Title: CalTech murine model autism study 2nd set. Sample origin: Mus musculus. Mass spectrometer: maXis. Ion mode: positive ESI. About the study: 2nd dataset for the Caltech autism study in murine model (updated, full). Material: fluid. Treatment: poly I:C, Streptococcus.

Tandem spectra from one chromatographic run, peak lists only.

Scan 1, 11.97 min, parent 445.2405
very strong, >50% | 445.2365
strong, 20-50% | 443.2962 443.3381
medium, 5-20% | 80.9455 107.9669 115.9627 198.8620 209.1152 218.9205 242.8423 276.8102 282.8199 342.7655 399.2381 403.1183 425.0208
weak, <5% | 138.9032 141.0551 174.1332 184.8888 231.9002 262.9513 299.1651 344.7681 384.0956 397.8502 400.2206 403.7618 405.9603 443.1255 443.2112

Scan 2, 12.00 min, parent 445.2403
very strong, >50% | 445.2394
strong, 20-50% | 443.3389
medium, 5-20% | 80.9476 107.9641 133.9809 218.9218 240.9678 253.0388 278.8035 284.8168 306.9509 315.8620 341.2107 375.6914 380.7346 380.8151 382.3216 397.7282 399.2437 400.2628 401.7287 403.2014 406.8822 424.8287 443.0878 443.2910
weak, <5% | 398.7343

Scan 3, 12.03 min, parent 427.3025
very strong, >50% | 427.3059
medium, 5-20% | 80.9480 82.9464 90.9735 140.0694 146.0665 158.9637 179.9763 180.8709 184.8746 214.2108 218.8451 225.0373 242.8379 252.8750 256.8229 299.3115 302.8260 361.8305 378.8132 408.0190 425.2085 425.3552
weak, <5% | 127.0376 167.0546 168.1380 228.9423 233.0429 242.2467 268.7748 284.8100 366.6603 369.7839 379.8432 425.4538 425.7885

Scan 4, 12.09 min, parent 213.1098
very strong, >50% | 213.1103
medium, 5-20% | 97.1027 114.9795 170.1927 171.9443 178.1644 195.1212

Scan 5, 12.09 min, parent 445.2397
very strong, >50% | 445.2377
strong, 20-50% | 399.2309 443.3350
medium, 5-20% | 101.0672 182.8947 184.8949 193.2008 195.0498 198.0710 221.1177 226.9487 237.1438 242.8520 245.0986 248.8956 253.8081 256.9157 278.8241 303.8284 352.7912 362.9990 369.0249 383.1400 391.1031 400.2570 401.7969 408.0966 417.0354 419.9929 442.9838 443.2015 443.2795
weak, <5% | 80.9475 278.8035 400.7258 401.9772

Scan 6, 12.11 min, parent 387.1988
very strong, >50% | 387.1967
strong, 20-50% | 80.9463 385.2516
medium, 5-20% | 85.0630 99.0641 180.8672 184.8876 185.9721 186.9590 219.0225 235.8782 248.0347 339.3435 341.1966 358.8338 362.7744 383.7307 385.1424 385.1920 385.2882
weak, <5% | 179.9768 239.8253 284.8168 331.2057 333.7955 342.7677 352.8010

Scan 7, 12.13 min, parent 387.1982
very strong, >50% | 387.1991
strong, 20-50% | 385.2589
medium, 5-20% | 80.9429 82.9439 162.9048 218.9315 234.9803 341.1957 356.7933 385.2948
weak, <5% | 87.0415 107.9658 132.9857 190.8987 191.9019 208.1758 216.9293 268.9635 273.0312 273.9824 322.1292 322.3250 323.1244 329.1732 331.1883 342.7733 343.7753 344.9185 363.8202 369.8479 384.9644

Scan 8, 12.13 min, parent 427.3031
very strong, >50% | 427.3022
medium, 5-20% | 90.9784 95.0856 167.0278 184.8749 190.9059 256.8090 257.1059 260.9596 265.1382 314.1435 317.2220 319.9893 363.8120 402.9864 408.8766 424.4507 425.4550
weak, <5% | 155.0307 162.8978 176.0660 180.9169 191.8997 205.1354 227.9844 259.0490 260.1159 290.0118 371.1130 388.7823 425.2808 425.3175

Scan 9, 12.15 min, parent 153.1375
very strong, >50% | 153.1388
medium, 5-20% | 95.0593 133.9767 139.0663

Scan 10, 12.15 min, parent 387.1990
very strong, >50% | 387.2007
strong, 20-50% | 385.2572
medium, 5-20% | 80.9480 82.9346 149.0202 190.8987 219.1026 220.9103 244.8391 285.8169 294.9772 331.0061 339.3380 340.7638 341.1883 352.7905 360.7748 385.1680
weak, <5% | 117.9578 218.9808 242.8496 243.1247 255.0836 256.9930 263.9340 308.8148 342.6617 356.0733 361.8818 385.3546

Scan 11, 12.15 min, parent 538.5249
very strong, >50% | 264.2678 520.5073
medium, 5-20% | 252.2691 253.2776 265.2675 282.2782 283.2811 299.3068 489.8057 521.5106
weak, <5% | 82.9429 372.8343 471.7949 490.5059 522.5315

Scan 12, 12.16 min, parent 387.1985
very strong, >50% | 387.2028
strong, 20-50% | 385.2566
medium, 5-20% | 80.9465 184.8848 260.9548 341.1881 342.7724 351.0717 379.7917
weak, <5% | 82.9470 101.0678 115.9660 140.0670 151.1139 167.1487 190.9019 190.9668 216.9185 218.9176 220.8786 225.0717 227.0966 242.8501 283.1426 294.3199 315.1531 338.3383 339.1639 342.1945 342.7307 344.7655 357.8169 359.8200 360.7780 364.8118 384.9712

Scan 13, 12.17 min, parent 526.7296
very strong, >50% | 190.9022
strong, 20-50% | 524.3225
medium, 5-20% | 107.9645 157.1170 162.0543 190.9697 191.9024 196.8740 198.8598 208.9103 231.9232 238.0377 242.2807 261.9006 269.2570 276.9580 282.2792 300.1040 301.0007 301.0476 326.9582 356.1398 358.8055 397.7462 408.0835 417.1406 436.8052 442.6989 464.7895 465.3141 501.3089 504.8467 507.5376 524.2029 524.5173 524.8000

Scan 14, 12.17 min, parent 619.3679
very strong, >50% | 616.5818 619.3687
strong, 20-50% | 615.5806 617.4081
medium, 5-20% | 80.9472 115.0852 158.0054 165.9256 168.0806 190.9076 204.8576 204.9734 205.0814 213.1118 230.9919 241.9315 268.9985 284.8103 311.2835 329.9645 341.0508 379.9546 393.9704 515.3138 532.6613 554.9832 557.9979 573.3565 574.3596 580.1115 581.4088 594.9623 595.3646 615.0141 617.2236 617.5781

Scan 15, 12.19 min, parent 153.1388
very strong, >50% | 153.1411
medium, 5-20% | 85.0719 109.9299 111.0663 130.9840 133.9295 137.0999

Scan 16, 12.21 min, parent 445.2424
very strong, >50% | 445.2434
medium, 5-20% | 250.9387 302.7662 399.2379 442.3246 443.3401
weak, <5% | 107.9678 148.9348 184.8848 190.9000 208.9064 236.9278 244.8519 256.9574 274.8738 280.9142 281.8929 284.8179 296.7852 306.2643 323.2200 343.7682 353.2260 384.7750 400.2319 400.7220 405.9923 407.0396 428.7701 429.9235 443.2577

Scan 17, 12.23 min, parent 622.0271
very strong, >50% | 619.3666 622.0309
strong, 20-50% | 620.3681
medium, 5-20% | 90.9773 123.9949 175.0328 175.1327 176.9562 203.1256 211.9680 219.0903 255.1936 264.9445 282.8249 284.8346 290.9310 302.8102 345.2275 366.0303 394.9852 400.7424 402.8221 452.9662 453.9379 456.1573 458.6924 495.9948 523.2435 538.3318 538.9094 538.9346 558.0103 573.3585 618.9289 619.2993 620.4410

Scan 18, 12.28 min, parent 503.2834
very strong, >50% | 503.2814
strong, 20-50% | 501.3290
medium, 5-20% | 82.9466 101.0721 135.0019 147.9919 158.9553 176.9792 216.9302 221.0194 241.0265 338.3493 393.6651 395.8154 415.2515 419.9997 457.2613 478.3155 501.3702 501.4235
weak, <5% | 144.0164 165.9269 184.8300 184.8874 276.8166 296.9147 311.1129 337.0152 342.7679 399.2243 458.2762 461.2958 495.8318 500.3716 501.5026 501.7512

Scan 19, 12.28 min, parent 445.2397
very strong, >50% | 445.2436
medium, 5-20% | 90.9756 101.0945 107.9705 210.8325 216.9178 290.9702 360.0329 399.2365 443.3314 443.3536
weak, <5% | 80.9428 117.0946 123.0796 151.1511 158.0457 169.0963 182.8942 184.8879 223.0370 243.8396 280.8261 285.8152 286.1175 286.7538 300.8939 341.0259 342.7569 359.0225 364.7842 386.0611 387.1300 387.2183 399.7120 406.1179 443.2574

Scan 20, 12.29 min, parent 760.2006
very strong, >50% | 299.0619 355.0680 371.1013
strong, 20-50% | 223.0652 225.0425 285.0140 297.0835 300.0609 356.0652 372.1014 756.4953 757.0031 757.5007 760.2054
medium, 5-20% | 149.0482 224.0732 281.0540 286.0086 301.0581 303.0208 322.3455 357.0643 359.0317 360.0148 360.0442 373.0976 374.0939 429.0915 430.0889 431.0977 445.1282 447.1099 507.3347 590.6446 757.5591 757.9858

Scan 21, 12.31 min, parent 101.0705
very strong, >50% | 101.0707
strong, 20-50% | 100.0743
medium, 5-20% | 100.5099 101.5035
weak, <5% | 101.0498

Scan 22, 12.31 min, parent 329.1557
very strong, >50% | 329.1541
strong, 20-50% | 263.8937 264.8922
medium, 5-20% | 82.9323 83.0875 90.9743 98.9597 98.9846 118.9670 128.9516 158.9607 163.1137 211.0998 216.9146 222.8733 225.9276 235.8867 240.8289 240.8942 242.8843 245.8758 253.9087 261.9243 280.9099 281.8949 283.1144 283.1541 283.8976 284.1521 286.2791 287.9137
weak, <5% | 279.9026 284.8101

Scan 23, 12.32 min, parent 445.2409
very strong, >50% | 445.2404
strong, 20-50% | 443.3360
medium, 5-20% | 80.9447 138.9117 145.0699 175.9971 184.8902 210.8829 216.9187 249.1407 280.9081 283.1461 284.8127 304.1555 304.9743 344.7641 359.0738 362.9430 387.2556 388.6806 399.2339 443.0063 443.2914
weak, <5% | 190.8986 208.8915 209.9106 218.9106 292.9849 326.9665 341.1885 348.8348 350.0699 402.8173 405.0072 411.0977 443.1814

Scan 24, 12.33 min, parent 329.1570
very strong, >50% | 329.1598
strong, 20-50% | 263.8921
medium, 5-20% | 80.9558 90.9752 129.9792 135.9595 140.9505 158.9637 190.9031 191.9108 215.1413 217.8854 222.8641 236.8937 242.8722 247.8710 258.8834 264.8784 280.9043 281.8978 282.8946 283.1346 283.9002 286.9094 288.9103 296.6778 300.2065 302.8265 310.3123 323.0579 326.2698 327.2856
weak, <5% | 80.9448 152.9931 162.9032 261.8899

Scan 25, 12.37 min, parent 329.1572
very strong, >50% | 329.1565
medium, 5-20% | 90.9771 117.9531 118.9663 149.0637 158.9631 161.0210 163.8810 202.8833 212.8735 228.8931 234.8986 240.2700 245.8778 262.8364 262.8882 263.8855 265.8888 281.9007 304.8839 320.8166 323.0127 326.8381 327.2015 327.2346 327.3803
weak, <5% | 248.8582 284.8132

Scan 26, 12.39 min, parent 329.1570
very strong, >50% | 329.1602
strong, 20-50% | 263.8875
medium, 5-20% | 82.9433 87.0447 162.9113 191.9045 226.1886 235.8901 238.8691 246.8788 264.8830 281.9230 286.3112 286.8174 286.9100 327.1758
weak, <5% | 80.9473 116.0780 159.9650 172.0757 203.0597 215.8926 217.8853 236.9574 238.8984 239.0742 240.1387 240.8507 262.8950 283.1539 284.8053

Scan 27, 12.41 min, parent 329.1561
very strong, >50% | 329.1570
strong, 20-50% | 263.8891
medium, 5-20% | 107.9670 115.9621 140.9016 158.9604 158.9969 162.9081 162.9670 181.8755 190.8988 212.8812 217.8824 235.8965 245.8567 246.0975 247.8730 265.0081 268.9034 280.9028 281.0476 281.8786 281.9070 282.8970 283.1483 284.1534 284.8178 286.3171 286.7484 286.8923 286.9908 302.0647 304.9321 307.1800 327.2458 327.3392

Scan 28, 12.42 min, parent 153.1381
very strong, >50% | 153.1392
medium, 5-20% | 112.1124 125.0796 133.9316

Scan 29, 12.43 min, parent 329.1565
very strong, >50% | 329.1559
strong, 20-50% | 263.8910
medium, 5-20% | 80.9477 82.9455 90.9757 107.9636 117.9575 158.9635 162.9058 180.9312 209.9160 212.8802 217.0709 222.8776 228.8983 229.2416 232.8987 238.8265 241.1006 241.8743 242.2969 246.8969 258.8837 281.8980 284.8185 288.8988 290.8138 302.8099 304.9156 314.1296
weak, <5% | 307.9055

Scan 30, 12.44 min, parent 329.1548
very strong, >50% | 329.1556
medium, 5-20% | 90.9751 97.0709 162.9048 222.8636 235.8967 242.0843 246.8806 248.8708 260.9572 263.8837 265.8871 281.9047 283.1537 286.9011 293.0961
weak, <5% | 82.9461 118.9633 158.9637 162.9984 201.0190 212.8851 232.8762 239.8749 240.8731 245.8781 252.9184 259.1385 268.9949 282.9051 286.9286 286.9633 305.9743 310.3140 327.1609 327.2182

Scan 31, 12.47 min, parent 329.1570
very strong, >50% | 329.1559
strong, 20-50% | 245.8824 263.8858
medium, 5-20% | 80.9477 118.9658 158.9651 161.9750 168.9305 180.9144 190.8990 195.8725 208.9138 210.0889 216.9363 217.8894 235.9047 236.8879 237.9100 240.8770 253.9077 255.9723 259.9737 262.8877 271.8148 281.9016 283.1519 284.1516 286.9915 287.3166 287.9142 293.0610 302.8223 304.9079

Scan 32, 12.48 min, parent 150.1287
very strong, >50% | 150.1267
medium, 5-20% | 133.9295

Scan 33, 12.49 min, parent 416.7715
very strong, >50% | 80.9488
strong, 20-50% | 190.9030 414.2877
medium, 5-20% | 82.9465 165.0195 175.0697 200.8575 229.9408 233.9008 235.8927 246.9847 248.8605 248.9424 248.9818 250.8329 252.8711 286.2870 297.8168 346.2475 356.9789 371.2419 374.9756 386.9883 415.1037

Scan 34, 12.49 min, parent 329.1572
very strong, >50% | 329.1555
medium, 5-20% | 95.0173 98.9189 120.9800 135.0010 149.0931 158.9612 165.0981 174.9886 190.9034 208.9116 235.8885 244.8790 245.8729 253.9023 262.8306 263.0929 263.8967 264.2655 265.8854 281.8961 283.1928 284.8084
weak, <5% | 217.8815 240.8730 248.9048 281.8241 282.2948 283.1441 283.9051 286.0482 305.9765 327.3730

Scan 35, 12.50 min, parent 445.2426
very strong, >50% | 445.2363
strong, 20-50% | 80.9478 443.3338
medium, 5-20% | 90.9751 122.9362 218.9111 260.9422 318.8393 341.1963 364.9174 399.2345 400.1512 402.9850 414.2963 415.7958
weak, <5% | 107.9660 152.0295 206.0912 223.0851 242.8443 274.9770 280.1044 287.9788 304.9809 307.2228 315.8768 329.9616 373.7374 376.0328 380.9921 396.7302 398.1919 400.1735 407.0180 427.3082 431.0976

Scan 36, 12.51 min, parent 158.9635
very strong, >50% | 90.9768
medium, 5-20% | 91.9774 100.0778 135.9681

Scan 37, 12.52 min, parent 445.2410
very strong, >50% | 445.2406
medium, 5-20% | 107.9690 148.9345 216.9225 218.9153 306.8890 341.1979 371.0628 399.2448 443.2011 443.2811 443.3404
weak, <5% | 109.9334 116.9674 177.1633 185.0994 208.8778 224.0593 226.9467 240.8510 260.9613 283.9013 303.8169 313.0751 317.9144 324.9059 341.9253 352.8235 359.7415 359.9862 366.9044 368.1097 380.8181 399.2077 400.7421 443.2549

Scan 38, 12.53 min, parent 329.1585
very strong, >50% | 329.1536
strong, 20-50% | 90.9763 281.9058
medium, 5-20% | 156.0017 158.9711 160.9722 162.9134 191.0280 194.9655 205.8905 209.9189 211.0698 222.8562 235.8589 240.8948 245.8737 248.9082 263.8893 265.8812 272.0014 274.0788 284.8019 286.9039 287.2927 290.8330 300.8311 326.8988 327.1827 327.2171 327.2612
weak, <5% | 235.8898 257.8839

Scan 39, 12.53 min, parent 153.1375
very strong, >50% | 153.1368
medium, 5-20% | 111.0926 112.0086 123.0655 139.9670
weak, <5% | 126.0779

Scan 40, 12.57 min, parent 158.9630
very strong, >50% | 90.9760
